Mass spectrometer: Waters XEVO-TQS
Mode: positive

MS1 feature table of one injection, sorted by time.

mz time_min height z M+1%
305.701 3.47 8.0e6 - -
799.628 3.49 8.7e6 - -
144.536 3.51 9.4e6 - -
833.231 3.55 8.2e6 - -
799.052 3.56 1.1e7 - -
610.237 3.56 8.1e6 - -
335.207 3.60 1.1e7 - -
831.311 3.60 1.0e7 - -
335.271 3.60 9.9e6 - -
334.951 3.60 9.1e6 - -
487.795 3.60 8.0e6 - -
751.112 3.62 9.6e6 - -
306.148 3.62 9.3e6 - -
686.275 3.62 9.0e6 - -
686.403 3.62 8.7e6 - -
570.426 3.63 1.1e7 - -
346.088 3.63 1.0e7 - -
402.476 3.63 1.0e7 - -
751.048 3.65 1.0e7 - -
799.884 3.65 9.1e6 - -
833.039 3.65 8.5e6 - -
686.339 3.69 9.7e6 - -
833.295 3.69 8.0e6 - -
334.823 3.70 1.1e7 - -
750.344 3.70 8.2e6 - -
570.042 3.72 1.0e7 - -
306.084 3.72 1.0e7 - -
569.978 3.74 9.2e6 - -
760.969 3.76 9.6e6 - -
335.143 3.76 8.8e6 - -
710.021 3.76 8.5e6 - -
460.017 3.77 1.1e7 - -
799.244 3.77 8.7e6 - -
165.081 3.79 1.0e7 - -
750.408 3.79 8.9e6 - -
686.275 3.81 9.2e6 - -
610.109 3.83 9.4e6 - -
709.637 3.83 8.9e6 - -
305.956 3.83 8.9e6 - -
124.054 3.85 1.0e7 - -
164.825 3.86 9.0e6 - -
686.403 3.90 9.4e6 - -
123.990 3.92 1.2e7 - -
269.986 3.92 1.2e7 - -
144.472 3.92 1.0e7 - -
144.856 3.93 1.3e7 - -
145.112 3.93 1.1e7 - -
144.536 3.93 1.0e7 - -
798.284 3.95 1.1e7 - -
335.143 3.95 9.3e6 - -
799.436 3.97 1.1e7 - -
123.926 3.97 1.0e7 - -
799.244 3.97 9.3e6 - -
751.112 3.97 7.8e6 - -
124.118 3.99 1.0e7 - -
325.734 3.99 1.0e7 - -
269.346 3.99 1.0e7 - -
335.207 3.99 9.9e6 - -
123.862 4.00 1.1e7 - -
180.506 4.00 1.1e7 - -
833.295 4.00 1.1e7 - -
334.823 4.00 9.5e6 - -
569.850 4.00 8.6e6 - -
305.701 4.02 1.1e7 - -
267.425 4.02 1.0e7 - -
123.798 4.02 9.8e6 - -
610.109 4.02 9.4e6 - -
460.337 4.04 1.0e7 - -
145.048 4.06 1.2e7 - -
760.969 4.07 1.0e7 - -
799.308 4.07 9.8e6 - -
751.048 4.07 9.7e6 - -
569.914 4.07 9.1e6 - -
402.476 4.07 8.7e6 - -
832.911 4.09 1.2e7 - -
833.679 4.09 1.0e7 - -
833.039 4.09 9.3e6 - -
90.963 4.09 8.5e6 - -
799.756 4.13 9.4e6 - -
269.666 4.15 1.2e7 - -
269.474 4.15 1.1e7 - -
306.148 4.15 9.0e6 - -
610.173 4.15 8.8e6 - -
610.813 4.15 8.1e6 - -
179.226 4.18 1.0e7 - -
388.587 4.20 9.0e6 - -
569.978 4.20 8.8e6 - -
267.489 4.23 1.1e7 - -
709.957 4.23 9.5e6 - -
91.091 4.23 9.2e6 - -
710.021 4.23 8.9e6 - -
686.403 4.23 8.7e6 - -
387.627 4.25 9.5e6 - -
751.240 4.25 8.9e6 - -
799.820 4.25 8.9e6 - -
305.701 4.27 1.0e7 - -
144.664 4.29 1.2e7 - -
402.476 4.30 1.0e7 - -
799.692 4.30 1.0e7 - -
269.346 4.32 1.2e7 - -
